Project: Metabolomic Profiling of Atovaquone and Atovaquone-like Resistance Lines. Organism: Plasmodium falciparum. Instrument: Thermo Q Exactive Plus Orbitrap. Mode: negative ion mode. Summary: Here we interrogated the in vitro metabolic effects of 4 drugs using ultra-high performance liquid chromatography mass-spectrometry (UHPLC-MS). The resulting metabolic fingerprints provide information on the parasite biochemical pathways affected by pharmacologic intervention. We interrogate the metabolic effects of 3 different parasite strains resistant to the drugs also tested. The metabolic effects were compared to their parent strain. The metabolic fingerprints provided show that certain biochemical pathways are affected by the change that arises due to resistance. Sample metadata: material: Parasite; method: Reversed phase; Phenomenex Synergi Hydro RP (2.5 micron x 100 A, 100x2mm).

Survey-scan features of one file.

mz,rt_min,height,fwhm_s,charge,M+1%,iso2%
543.438,16.37,5.6e4,21,1,33,-
528.438,16.38,7.9e4,9,1,30,-
404.266,16.38,7.1e4,11,1,24,-
309.182,16.38,5.7e4,8,-,-,-
250.181,16.38,4.7e4,11,-,-,-
545.417,16.39,1.2e5,18,1,30,-
362.272,16.39,8.9e4,19,-,-,-
658.575,16.39,6.6e4,20,1,50,-
567.438,16.39,5.6e4,8,1,36,-
364.268,16.40,7.5e4,20,1,21,-
256.117,16.40,6.5e4,7,-,-,-
260.187,16.45,1.5e5,14,1,17,-
330.265,16.45,8.4e4,19,-,-,-
401.266,16.46,7.4e4,7,-,-,-
392.264,16.50,1.8e5,7,1,16,-
391.267,16.50,8.3e4,7,1,17,35
301.177,16.50,6.6e4,11,-,-,-
381.009,16.50,5.1e4,80,-,-,-
543.421,16.51,5.3e4,10,-,-,-
401.339,16.54,3.3e5,17,1,25,-
324.254,16.54,3.0e5,9,1,19,-
542.417,16.54,1.7e5,10,-,-,-
368.242,16.54,1.3e5,11,1,24,-
278.176,16.55,1.8e5,9,1,15,-
373.307,16.55,1.7e5,17,1,22,-
460.365,16.55,1.4e5,21,-,-,-
268.192,16.55,1.4e5,10,1,15,-
527.406,16.55,7.3e4,11,1,25,-
587.501,16.55,6.4e4,8,1,34,-
531.438,16.55,5.6e4,18,1,36,-
642.580,16.55,5.4e4,8,-,-,-
458.244,16.55,4.7e4,9,-,-,-
445.365,16.56,2.0e5,8,1,26,-
623.498,16.57,9.5e4,7,1,44,-
328.213,16.57,7.9e4,15,1,22,-
464.260,16.57,5.7e4,11,-,-,-
544.433,16.58,3.1e5,9,1,34,-
541.422,16.58,1.2e5,9,1,18,-
314.270,16.58,1.0e5,10,1,23,-
502.391,16.58,9.9e4,8,-,-,-
404.286,16.58,9.0e4,22,-,-,-
406.285,16.58,7.3e4,12,-,-,-
318.229,16.58,6.7e4,21,1,20,-
271.155,16.58,6.6e4,9,-,-,-
327.038,16.58,5.4e4,80,-,-,-
300.306,16.60,6.2e4,6,-,-,-
252.124,16.60,4.8e4,9,-,-,-
303.192,16.61,2.1e5,12,1,15,-
585.502,16.61,5.6e4,8,-,-,-
285.182,16.64,9.0e4,13,-,-,-
515.406,16.65,1.7e5,11,1,33,-
573.429,16.65,1.0e5,7,1,35,-
387.287,16.66,2.0e5,13,1,22,-
268.228,16.66,1.4e5,11,-,-,-
640.564,16.66,6.8e4,14,1,41,-
396.312,16.66,5.2e4,11,1,30,-
264.137,16.67,2.6e5,13,1,13,31
342.229,16.67,9.9e4,41,1,19,-
374.255,16.68,8.1e4,14,-,-,-
400.271,16.69,5.8e4,10,1,28,-
332.208,16.71,9.6e4,16,-,-,-
487.303,16.71,5.9e4,7,1,27,-
457.329,16.72,2.0e5,9,1,23,-
250.181,16.72,1.6e5,9,-,-,-
252.197,16.72,1.5e5,10,1,19,-
353.250,16.72,6.2e4,15,-,-,-
317.208,16.72,5.2e4,18,-,-,-
366.232,16.73,5.4e4,16,-,-,-
331.265,16.74,1.0e5,14,-,-,-
434.250,16.74,5.3e4,15,1,21,-
352.247,16.75,3.0e5,15,-,-,-
376.269,16.75,2.4e5,13,1,15,-
513.391,16.75,1.9e5,9,1,32,-
443.349,16.75,1.6e5,16,-,-,-
430.373,16.75,1.6e5,16,-,-,-
375.272,16.75,1.1e5,13,-,-,-
329.245,16.75,5.2e4,15,-,-,-
366.226,16.75,5.0e4,10,-,-,-
295.203,16.75,4.7e4,12,-,-,-
334.185,16.78,7.4e4,10,-,-,-
397.307,16.79,1.8e5,11,-,-,-
389.252,16.79,8.5e4,10,1,15,-
390.248,16.80,1.9e5,10,-,-,-
483.417,16.83,1.7e5,7,1,28,-
330.265,16.83,1.1e5,11,-,-,-
513.427,16.83,1.0e5,7,1,24,-
284.259,16.83,8.9e4,10,1,18,-
497.396,16.83,6.2e4,8,1,22,-
371.292,16.83,4.7e4,12,1,24,-
300.219,16.84,9.4e4,11,1,19,-
258.171,16.85,2.2e5,11,1,14,-
273.190,16.86,2.0e5,9,1,5,-
270.135,16.86,9.7e4,15,-,-,-
372.276,16.86,7.3e4,9,1,23,-
271.239,16.89,1.3e5,12,1,15,-
331.261,16.90,9.6e4,15,-,-,-
265.106,16.92,5.3e4,9,-,-,-
425.302,16.94,2.3e5,9,1,26,-
420.287,16.94,1.5e5,8,1,27,-
415.262,16.94,6.9e4,10,-,-,-
